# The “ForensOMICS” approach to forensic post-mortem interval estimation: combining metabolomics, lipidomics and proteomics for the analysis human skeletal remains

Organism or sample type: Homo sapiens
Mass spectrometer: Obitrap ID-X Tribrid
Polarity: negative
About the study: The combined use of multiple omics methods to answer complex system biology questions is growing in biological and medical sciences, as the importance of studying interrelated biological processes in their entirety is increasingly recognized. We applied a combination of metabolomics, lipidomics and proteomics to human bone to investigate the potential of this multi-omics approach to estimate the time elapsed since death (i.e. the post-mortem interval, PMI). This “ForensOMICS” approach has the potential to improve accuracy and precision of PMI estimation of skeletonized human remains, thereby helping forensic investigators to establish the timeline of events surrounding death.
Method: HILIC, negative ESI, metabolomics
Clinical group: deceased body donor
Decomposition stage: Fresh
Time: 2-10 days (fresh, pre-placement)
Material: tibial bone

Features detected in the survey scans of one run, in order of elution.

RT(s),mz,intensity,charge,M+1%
568,1044.754,4.0e4,1,69
568,646.853,4.0e4,-,-
568,706.817,3.2e4,-,-
568,466.300,2.9e4,-,-
568,696.611,2.8e4,-,-
568,562.820,2.8e4,-,-
569,841.563,5.4e4,-,-
569,640.836,5.3e4,-,-
569,638.829,2.8e4,-,-
569,903.688,1.4e5,-,-
569,374.905,9.3e4,-,-
569,1007.769,7.9e4,-,-
569,947.711,7.5e4,1,79
569,667.604,6.3e4,1,28
569,894.658,5.0e4,-,-
569,708.823,4.3e4,-,-
569,921.596,3.0e4,-,-
569,882.670,2.9e4,-,-
570,874.695,1.2e5,1,49
570,644.848,8.3e4,-,-
570,656.572,4.5e4,-,-
570,730.610,4.0e4,-,-
570,394.890,2.9e4,-,-
570,658.573,2.9e4,-,-
570,972.724,7.4e4,-,-
570,1076.694,5.1e4,-,-
571,630.557,1.2e5,1,50
571,727.617,1.0e5,1,38
571,778.614,9.3e4,1,48
571,1000.748,8.4e4,-,-
571,740.638,8.3e4,1,43
571,904.692,8.2e4,1,58
571,919.596,6.9e4,-,-
571,893.662,6.7e4,-,-
571,1033.787,6.6e4,1,75
571,780.823,3.9e4,-,-
571,1148.695,3.4e4,1,89
571,1078.697,3.0e4,-,-
571,864.665,2.8e4,-,-
571,1008.707,1.5e5,1,70
571,973.729,1.3e5,1,69
571,368.888,1.1e5,-,-
571,1154.710,8.8e4,1,57
571,910.656,7.3e4,1,55
571,824.607,5.9e4,-,-
571,657.576,5.8e4,-,-
571,932.721,5.5e4,-,-
571,411.268,4.5e4,-,-
571,682.508,4.5e4,-,-
571,506.859,3.6e4,-,-
571,895.659,3.6e4,-,-
571,907.683,3.6e4,-,-
571,760.607,3.3e4,-,-
571,375.255,3.1e4,-,-
572,832.641,1.1e5,-,-
572,834.647,6.6e4,-,-
572,965.762,5.8e4,1,71
572,1009.771,5.0e4,1,38
573,930.707,1.4e5,-,-
573,674.582,8.2e4,1,59
573,394.261,8.1e4,-,-
573,412.121,5.5e4,-,-
573,396.889,5.0e4,-,-
573,708.611,1.0e5,1,72
573,847.685,9.6e4,-,-
573,627.557,9.5e4,1,37
573,840.563,8.0e4,-,-
573,992.781,7.8e4,-,-
573,712.835,6.2e4,-,-
573,718.852,5.8e4,-,-
573,760.524,5.3e4,-,-
573,698.583,5.1e4,-,-
573,699.586,4.0e4,-,-
573,683.503,3.7e4,-,-
573,717.613,3.6e4,-,-
573,1045.699,3.6e4,-,-
574,746.589,1.1e5,1,67
574,877.550,7.3e4,1,88
574,995.772,6.5e4,1,53
574,1003.774,6.2e4,-,-
574,920.596,5.6e4,-,-
574,566.832,3.8e4,-,-
574,798.423,3.2e4,-,-
574,574.847,3.1e4,-,-
574,751.563,2.9e4,-,-
574,430.926,2.9e4,-,-
575,572.849,8.1e4,-,-
575,662.606,4.8e4,1,65
575,498.914,3.7e4,-,-
575,991.777,1.3e5,-,-
575,504.862,9.2e4,-,-
575,953.696,7.5e4,1,47
575,945.692,5.9e4,1,89
575,848.689,5.0e4,-,-
575,694.588,4.1e4,-,-
575,568.835,3.5e4,-,-
575,444.889,3.3e4,-,-
575,842.563,3.1e4,-,-
576,799.592,3.2e4,-,-
576,767.567,5.3e4,1,40
